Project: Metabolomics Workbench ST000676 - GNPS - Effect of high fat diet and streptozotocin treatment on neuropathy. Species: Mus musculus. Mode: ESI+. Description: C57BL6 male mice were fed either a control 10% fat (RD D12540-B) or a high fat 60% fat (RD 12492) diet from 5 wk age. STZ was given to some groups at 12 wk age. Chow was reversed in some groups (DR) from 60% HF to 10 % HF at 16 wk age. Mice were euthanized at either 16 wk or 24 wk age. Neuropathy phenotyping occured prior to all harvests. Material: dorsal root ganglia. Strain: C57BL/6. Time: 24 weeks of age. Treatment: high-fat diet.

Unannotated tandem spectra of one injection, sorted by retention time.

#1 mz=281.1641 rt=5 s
Large, > 30 %: m/z 149.0181 150.0216 151.0231
Medium, 5–30 %: m/z 206.0823 207.0851

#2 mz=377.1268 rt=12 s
Large, > 30 %: m/z 256.9568
Medium, 5–30 %: m/z 217.0476 261.0345 317.0128
Small, ≤ 5 %: m/z 316.9793

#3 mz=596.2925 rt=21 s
Large, > 30 %: m/z 217.1001 389.1702 433.1939 561.2365 579.2493
Medium, 5–30 %: m/z 155.0665 173.0756 345.1446 451.2059
Small, ≤ 5 %: m/z 235.1118 261.1273 323.1593 327.1326 543.2367

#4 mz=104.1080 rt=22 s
Large, > 30 %: m/z 58.0665 60.0820 104.1051
Medium, 5–30 %: m/z 59.0740

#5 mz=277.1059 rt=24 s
Large, > 30 %: m/z 112.8958 277.1045
Small, ≤ 5 %: m/z 136.9395

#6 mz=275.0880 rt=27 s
Large, > 30 %: m/z 275.0912
Medium, 5–30 %: m/z 94.9307
Small, ≤ 5 %: m/z 84.0825 149.1072 176.9251 176.9364 177.0134 192.9031 192.9718 192.9957 193.0104 196.9511 214.9528 225.1076 226.1581 240.1643 257.1716 258.1140

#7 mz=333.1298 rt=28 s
Large, > 30 %: m/z 136.9401 234.9177
Medium, 5–30 %: m/z 200.1219

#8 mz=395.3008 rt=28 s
Large, > 30 %: m/z 104.1077 395.3027
Medium, 5–30 %: m/z 294.9299 296.8795 296.9293

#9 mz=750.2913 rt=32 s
Large, > 30 %: m/z 364.1186
Medium, 5–30 %: m/z 425.1360 750.2927

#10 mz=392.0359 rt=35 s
Large, > 30 %: m/z 374.2449 375.2523 376.2599
Medium, 5–30 %: m/z 149.0220 150.0247 165.1300 302.1864 357.2240 358.2617 375.2228 375.2812
Small, ≤ 5 %: m/z 88.1160 271.9342 279.1620 318.3042

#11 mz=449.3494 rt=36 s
Large, > 30 %: m/z 449.3494
Medium, 5–30 %: m/z 74.0981 376.2590
Small, ≤ 5 %: m/z 297.1371 298.1456 302.1931 432.2079

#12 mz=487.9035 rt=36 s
Large, > 30 %: m/z 300.2793 460.4146 487.9023
Medium, 5–30 %: m/z 140.1421 348.2913 376.2617 414.2163
Small, ≤ 5 %: m/z 58.0679 263.7323 321.2749 373.2946

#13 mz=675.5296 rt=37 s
Large, > 30 %: m/z 300.2780 487.9023 675.5275
Medium, 5–30 %: m/z 376.2599 460.4108 486.4246 599.5458
Small, ≤ 5 %: m/z 140.1443 488.4032

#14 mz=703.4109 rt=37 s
Large, > 30 %: m/z 376.2592 703.4140
Medium, 5–30 %: m/z 328.1576 377.2632 378.2662 425.1364

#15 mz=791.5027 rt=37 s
Large, > 30 %: m/z 414.2162 415.2192 416.2172

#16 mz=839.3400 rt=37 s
Large, > 30 %: m/z 453.1691 463.3649 464.3674
Medium, 5–30 %: m/z 425.1367 839.3390

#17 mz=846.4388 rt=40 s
Large, > 30 %: m/z 415.2103 432.2376 846.4400
Medium, 5–30 %: m/z 119.0857 661.6111
Small, ≤ 5 %: m/z 281.1398

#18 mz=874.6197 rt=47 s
Large, > 30 %: m/z 460.4118 874.6228
Medium, 5–30 %: m/z 689.6433

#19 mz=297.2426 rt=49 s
Large, > 30 %: m/z 149.0223 150.0265 279.2310 280.1636
Medium, 5–30 %: m/z 105.0304 125.0990 135.0804 149.1368 175.0744 205.0847 206.0876 243.2127
Small, ≤ 5 %: m/z 95.0859 109.1008 137.0949 139.1130 155.1001 251.2350

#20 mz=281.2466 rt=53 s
Large, > 30 %: m/z 149.0230 150.0262 151.0278
Medium, 5–30 %: m/z 205.0842 206.0878 207.0915 263.1974 263.2361
Small, ≤ 5 %: m/z 122.0290 123.0308 245.2292

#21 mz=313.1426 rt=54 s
Large, > 30 %: m/z 91.0540 149.0224 313.1469
Medium, 5–30 %: m/z 121.0270 149.0611 205.0848 239.0667 296.1893 296.2201
Small, ≤ 5 %: m/z 161.1316 295.2219

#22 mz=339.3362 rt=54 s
Large, > 30 %: m/z 339.3352
Medium, 5–30 %: m/z 140.1435
Small, ≤ 5 %: m/z 58.0684 59.0621 84.0827 98.9753 121.0630 147.0804 149.0952 158.9992 189.1286 197.0954 217.0796 217.1216 219.0100 219.0580 241.1749 256.1688 256.9626 267.1166 277.1233 278.9542 279.2283 303.2449 304.2242 304.2438 321.2495 322.2418

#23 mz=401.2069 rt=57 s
Large, > 30 %: m/z 59.0628 401.2057
Medium, 5–30 %: m/z 88.1121 89.1165 240.1375
Small, ≤ 5 %: m/z 314.2611 318.1099 340.9477 341.1072 344.2256 355.3305 383.3432 384.2764

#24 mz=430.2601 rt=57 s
Large, > 30 %: m/z 88.1124 430.2650
Medium, 5–30 %: m/z 115.0777 169.0304 215.1070 269.2634 333.3009 333.3168 350.3132 350.3373 370.2027 372.3138 377.2849 413.2232 421.7640
Small, ≤ 5 %: m/z 125.0019 142.0815 151.0991 183.0447 197.1520 268.2598 333.2737 372.3416 384.3193 384.3350 389.1657 413.2384 413.3133

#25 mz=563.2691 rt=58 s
Large, > 30 %: m/z 563.2751
Medium, 5–30 %: m/z 59.0617 519.1301
Small, ≤ 5 %: m/z 304.2018 466.3946

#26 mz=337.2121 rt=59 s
Large, > 30 %: m/z 59.0633 337.2098
Medium, 5–30 %: m/z 215.1117 279.0912 319.2375
Small, ≤ 5 %: m/z 319.1654 319.2802

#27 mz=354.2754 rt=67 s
Large, > 30 %: m/z 59.0638 88.1127 337.2758
Medium, 5–30 %: m/z 253.1464 271.9363 319.2624 337.2368
Small, ≤ 5 %: m/z 123.1111 140.1398 336.1992 337.1959

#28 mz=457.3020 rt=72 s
Large, > 30 %: m/z 59.0637
Medium, 5–30 %: m/z 215.1132 337.2111 355.1974 399.2448 399.2692 399.3060 440.3337

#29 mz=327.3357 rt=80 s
Large, > 30 %: m/z 163.1109 205.1188 327.3386
Medium, 5–30 %: m/z 58.0682 59.0623 77.0421 98.9858 107.0493 109.1031 121.0224 135.0788 140.1443 149.0580 152.0638 153.0677 173.1635 174.9892 187.1056 215.0257 233.0388 251.0075 251.0446 295.2302 309.0619 309.1821 309.2158 309.2863
Small, ≤ 5 %: m/z 250.9953

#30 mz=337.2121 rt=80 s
Large, > 30 %: m/z 59.0623 337.2163
Medium, 5–30 %: m/z 279.0923
Small, ≤ 5 %: m/z 135.0798 215.1370 254.1481

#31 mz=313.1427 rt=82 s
Large, > 30 %: m/z 91.0546 149.0216 149.0586 313.1463
Medium, 5–30 %: m/z 121.0276 205.0850
Small, ≤ 5 %: m/z 191.0678 239.0691 295.2728 296.2236

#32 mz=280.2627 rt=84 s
Large, > 30 %: m/z 149.0230 150.0262
Medium, 5–30 %: m/z 205.0860 206.0882
Small, ≤ 5 %: m/z 121.0283

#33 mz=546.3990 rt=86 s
Large, > 30 %: m/z 546.3976
Medium, 5–30 %: m/z 184.0727 529.3758
Small, ≤ 5 %: m/z 89.0609 133.0851 165.0903 177.1120 247.2032 291.2325 335.2620 403.2349 459.2548

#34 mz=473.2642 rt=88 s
Large, > 30 %: m/z 473.2696
Medium, 5–30 %: m/z 59.0619 102.1252 361.2145 424.8199
Small, ≤ 5 %: m/z 119.0799 219.1813 413.2730 414.2822 417.2234

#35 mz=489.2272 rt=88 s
Large, > 30 %: m/z 392.3450 489.2203
Medium, 5–30 %: m/z 105.0677 119.0505 133.0878 178.1189 265.1203 293.1099 350.9818 369.1659 383.1587 409.3705 472.3177
Small, ≤ 5 %: m/z 59.0630 195.1376 211.0984 408.3796

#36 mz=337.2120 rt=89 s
Large, > 30 %: m/z 59.0627 337.2143
Medium, 5–30 %: m/z 279.0921
Small, ≤ 5 %: m/z 116.0537 135.0836

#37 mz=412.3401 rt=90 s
Large, > 30 %: m/z 412.3450
Medium, 5–30 %: m/z 59.0656 85.0302 354.3384 377.3155 395.3286
Small, ≤ 5 %: m/z 59.0815 60.0849 84.0827 88.1116 121.1061 149.0599 161.1268 251.1783 300.3198 311.2060 328.1550 337.2744 352.2244 395.2649 395.3934

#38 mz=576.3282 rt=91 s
Large, > 30 %: m/z 479.3983 496.4218 576.3264
Medium, 5–30 %: m/z 88.1139 279.1648 285.2829 459.2538 518.3171
Small, ≤ 5 %: m/z 133.0844 283.1754 518.3397

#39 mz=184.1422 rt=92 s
Large, > 30 %: m/z 59.0630 82.9982 84.0825 124.0239 143.0247 184.1437
Medium, 5–30 %: m/z 101.0070 101.1096 101.9778 143.0559
Small, ≤ 5 %: m/z 143.0613

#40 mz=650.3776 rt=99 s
Large, > 30 %: m/z 650.3784
Medium, 5–30 %: m/z 147.0468 453.2490
Small, ≤ 5 %: m/z 103.0187 145.0660 161.1062 184.0733 185.0809 189.0942 191.0715 205.0867 221.0839 235.0977 265.1079 279.1157 279.1554 355.1187 411.1861 509.3783 509.4095 522.3666 534.2890 563.4091 589.1651 615.3397 615.3702 633.3510 633.4550

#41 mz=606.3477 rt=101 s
Large, > 30 %: m/z 606.3484
Medium, 5–30 %: m/z 147.0469 191.0739 311.3013 409.2234 571.3208
Small, ≤ 5 %: m/z 117.0732 133.0904 145.0648 184.0704 189.0958 221.0914 233.1203 235.0969 279.1235 279.1578 328.3556 499.2776 548.3709 588.3963 589.3330

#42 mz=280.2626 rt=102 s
Large, > 30 %: m/z 149.0234 150.0264
Medium, 5–30 %: m/z 205.0861 206.0898
Small, ≤ 5 %: m/z 121.0285

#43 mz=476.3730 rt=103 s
Large, > 30 %: m/z 476.3713
Medium, 5–30 %: m/z 433.2321
Small, ≤ 5 %: m/z 85.0289 313.2696 353.2716 415.2134 415.2316 420.2298 459.3024 467.7837

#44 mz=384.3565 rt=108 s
Large, > 30 %: m/z 343.1947
Medium, 5–30 %: m/z 59.0628 149.1326 295.2690 302.1414 309.2810 349.2992 367.2910 367.3197
Small, ≤ 5 %: m/z 349.2524 349.3187

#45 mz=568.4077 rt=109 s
Large, > 30 %: m/z 184.0728 510.3524
Medium, 5–30 %: m/z 568.4117
Small, ≤ 5 %: m/z 492.3467

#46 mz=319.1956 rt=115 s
Large, > 30 %: m/z 319.1942
Small, ≤ 5 %: m/z 89.0586 110.9740 133.1021 135.1175 145.0982 149.1004 149.1332 151.0946 155.1432 168.0412 168.0522 175.0761 191.1102 207.1270 221.0895 222.0991

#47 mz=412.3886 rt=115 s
Large, > 30 %: m/z 59.0621 412.3878
Medium, 5–30 %: m/z 264.9599 354.3395 394.4097 395.1024 395.3156
Small, ≤ 5 %: m/z 149.0927 185.0930 377.2919

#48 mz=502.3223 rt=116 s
Large, > 30 %: m/z 459.2469 485.2921
Medium, 5–30 %: m/z 133.0993 337.2053 339.2880 441.2364 443.2526
Small, ≤ 5 %: m/z 149.0951 171.1015 189.1142

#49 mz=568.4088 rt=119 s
Large, > 30 %: m/z 510.3553
Medium, 5–30 %: m/z 184.0730 492.3419 568.4076

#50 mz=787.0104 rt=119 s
Large, > 30 %: m/z 532.3374
Medium, 5–30 %: m/z 473.2677 533.3365 787.0132

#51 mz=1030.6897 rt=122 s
Large, > 30 %: m/z 1030.6876
Medium, 5–30 %: m/z 1019.7039
Small, ≤ 5 %: m/z 492.3481 510.3563 524.3712 532.3339 533.3403 776.0141 938.5801 1020.7195 1027.3854
